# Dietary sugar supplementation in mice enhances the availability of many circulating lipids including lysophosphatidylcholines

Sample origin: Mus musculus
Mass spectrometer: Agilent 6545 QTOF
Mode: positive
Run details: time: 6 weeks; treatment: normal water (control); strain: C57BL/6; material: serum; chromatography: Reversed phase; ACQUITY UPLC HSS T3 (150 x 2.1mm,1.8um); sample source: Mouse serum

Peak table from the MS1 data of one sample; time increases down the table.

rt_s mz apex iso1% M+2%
1353 1032.7 8.5e2 53 -
1353 840.7 4.7e2 73 -
1353 789.7 3.8e2 - -
1353 1016.8 3.1e2 - -
1353 871.7 5.6e2 - -
1354 936.8 8.0e2 61 -
1354 1005.7 6.4e2 - -
1354 848.5 5.4e2 - -
1354 984.8 4.7e2 - -
1354 950.8 3.9e2 - -
1355 529.4 2.8e2 - -
1355 872.7 3.3e2 - -
1356 716.4 5.0e2 - -
1356 913.7 4.8e2 61 -
1356 790.7 3.4e2 - -
1356 976.8 1.4e3 63 -
1358 1040.8 1.7e3 - -
1358 1000.8 3.4e2 - -
1358 982.7 4.2e2 - -
1358 981.7 4.0e2 - -
1358 487.4 3.3e2 - -
1359 939.7 1.1e3 71 29
1359 930.8 6.8e2 - -
1359 776.7 3.8e2 - -
1359 959.8 3.1e2 - -
1359 974.8 8.5e2 47 -
1359 1008.7 5.0e2 - -
1359 1022.8 3.0e2 - -
1360 843.7 8.5e2 - -
1360 913.8 4.1e2 - -
1360 1078.9 8.6e2 70 -
1360 1031.7 7.2e2 - -
1360 960.8 3.1e2 - -
1361 1024.8 7.8e2 - -
1361 482.4 2.7e2 - -
1361 931.8 5.1e2 - -
1361 1044.8 3.6e2 - -
1362 990.7 1.5e3 - -
1362 956.8 1.3e3 65 -
1362 283.3 7.1e2 - -
1362 748.5 4.6e2 - -
1363 1011.8 3.7e2 - -
1363 1041.7 7.8e2 55 -
1363 1025.8 7.6e2 - -
1363 440.4 3.9e2 - -
1363 1018.8 3.6e2 - -
1364 952.8 1.0e3 - -
1364 991.7 9.4e2 - -
1364 912.8 6.6e2 - -
1364 926.8 3.2e2 - -
1364 1058.7 7.3e2 64 -
1364 1010.8 4.6e2 - -
1365 733.6 4.5e2 - -
1365 792.6 2.9e2 - -
1365 816.7 4.6e2 - -
1365 665.6 3.8e2 - -
1365 801.7 3.1e2 - -
1366 993.8 5.0e2 - -
1366 967.8 4.2e2 - -
1366 1090.9 4.0e2 - -
1366 847.7 2.9e2 - -
1367 842.7 1.4e3 - -
1367 880.7 6.5e2 62 -
1367 752.7 6.4e2 - -
1367 1091.9 4.5e2 - -
1367 915.7 3.9e2 - -
1367 941.7 3.2e2 - -
1367 844.7 3.2e2 - -
1367 952.8 9.3e2 - -
1367 980.8 6.4e2 - -
1367 950.8 6.0e2 - -
1369 1008.7 4.9e2 96 -
1369 1018.7 4.6e2 - -
1369 965.7 1.8e3 66 -
1369 284.3 3.9e2 - -
1370 1034.7 7.5e2 54 -
1370 730.6 4.8e2 - -
1370 800.7 5.2e2 - -
1370 1001.8 4.9e2 - -
1371 936.7 3.1e2 - -
1371 766.7 3.0e2 - -
1371 1017.7 7.3e2 - -
1372 1054.3 1.6e3 106 -
1372 982.8 1.5e3 59 28
1372 952.8 1.4e3 71 -
1372 1054.9 1.1e3 - -
1372 1015.7 1.1e3 - -
1372 1050.8 4.5e2 - -
1373 1081.3 1.1e3 89 -
1373 1057.7 3.4e2 105 -
1373 1042.9 7.3e2 - -
1373 1084.7 3.8e2 - -
1374 501.4 5.6e2 - -
1374 908.7 3.4e2 - -
1375 986.8 3.6e2 - -
1375 912.8 6.5e2 68 -
1375 792.6 3.3e2 - -
1376 856.7 5.1e2 - -
1376 911.7 5.1e2 80 -
1376 862.8 3.9e2 - -
1376 980.8 3.7e2 - -
1377 875.7 2.6e2 - -
1377 953.8 8.5e2 - -
1377 792.7 7.2e2 65 -
1377 478.4 3.1e2 - -
1378 888.8 8.2e2 67 -
1378 745.8 3.9e2 - -
1379 706.6 5.0e2 - -
1379 908.7 3.6e2 - -
1379 367.3 3.2e2 - -
1379 932.8 1.8e3 67 29
1379 957.8 4.6e2 66 -
1379 936.7 4.3e2 73 -
1380 818.7 1.7e3 62 -
1380 672.4 3.2e2 - -
1380 915.7 1.2e3 67 -
1380 967.7 6.8e2 - -
1380 984.7 6.8e2 80 -
1380 902.8 3.7e2 - -
1381 776.7 9.6e2 58 -
1381 283.3 7.8e2 - -
1381 762.6 5.2e2 - -
1381 1043.8 3.5e2 - -
1381 961.8 3.3e2 - -
1381 936.6 3.1e2 - -
1381 1011.7 3.0e2 - -
1381 1067.9 1.1e3 - -
1381 792.7 3.7e2 - -
1381 1003.8 3.1e2 - -
1382 951.8 7.6e2 - -
1382 959.8 6.4e2 - -
1382 790.7 4.2e2 - -
1382 478.4 2.6e2 - -
1382 928.8 1.7e3 57 -
1382 284.3 3.1e2 - -
1383 873.8 1.6e3 - -
1383 849.7 1.2e3 - -
1383 1026.8 5.1e2 57 -
1383 1068.9 4.1e2 - -
1383 958.8 8.0e2 - -
1383 1081.9 3.2e2 - -
1383 989.8 3.1e2 - -
1384 722.6 8.5e2 71 -
1384 847.7 5.4e2 - -
1384 1060.7 3.0e2 - -
1384 788.5 2.9e2 - -
1385 850.7 7.3e2 - -
1385 370.4 3.5e2 - -
1385 908.7 8.3e2 - -
1385 892.7 3.9e2 - -
1385 960.7 3.8e2 - -
1386 599.5 4.2e2 - -
1386 912.8 3.6e2 - -
1386 487.4 3.1e2 - -
1387 891.7 5.9e2 - -
1387 484.4 5.2e2 - -
1387 882.8 1.2e3 71 -
1387 880.7 8.5e2 62 -
1387 917.7 5.7e2 - -
1388 913.7 4.5e2 - -
1388 985.7 3.3e2 - -
1388 1019.9 9.6e2 - -
1388 993.7 8.8e2 - -
1388 983.7 5.8e2 - -
1388 904.7 4.8e2 - -
1389 1022.8 1.5e3 79 -
1389 575.5 1.2e3 40 -
1389 962.8 6.7e2 66 -
1389 1008.9 4.1e2 - -
1389 672.4 2.8e2 - -
1390 1128.3 1.6e3 101 -
1390 961.8 5.7e2 - -
1390 936.8 4.7e2 - -
1390 601.5 3.2e2 - -
1390 910.8 1.1e3 - -
1390 1002.8 7.5e2 62 -
1390 1155.3 6.8e2 115 -
1390 988.8 3.4e2 - -
1391 806.7 3.5e2 - -
1391 754.7 2.9e2 - -
1391 1010.7 7.1e2 82 -
1392 682.6 4.3e2 - -
1392 902.8 4.2e2 - -
1392 766.7 4.0e2 - -
1392 832.7 7.2e2 53 -
1392 1009.7 4.1e2 - -
1393 283.3 7.0e2 - -
1393 752.7 1.2e3 67 -
1393 1042.9 1.1e3 83 -
1393 700.6 5.0e2 - -
1393 1057.9 3.8e2 - -
1393 440.4 3.6e2 - -
1393 767.7 3.2e2 - -
1393 792.6 2.7e2 - -
1394 863.7 6.1e2 79 -
1394 1036.7 4.5e2 - -
1394 284.3 3.5e2 - -
1394 683.6 3.5e2 - -
1395 369.4 1.2e3 - -
1395 770.7 4.7e2 - -
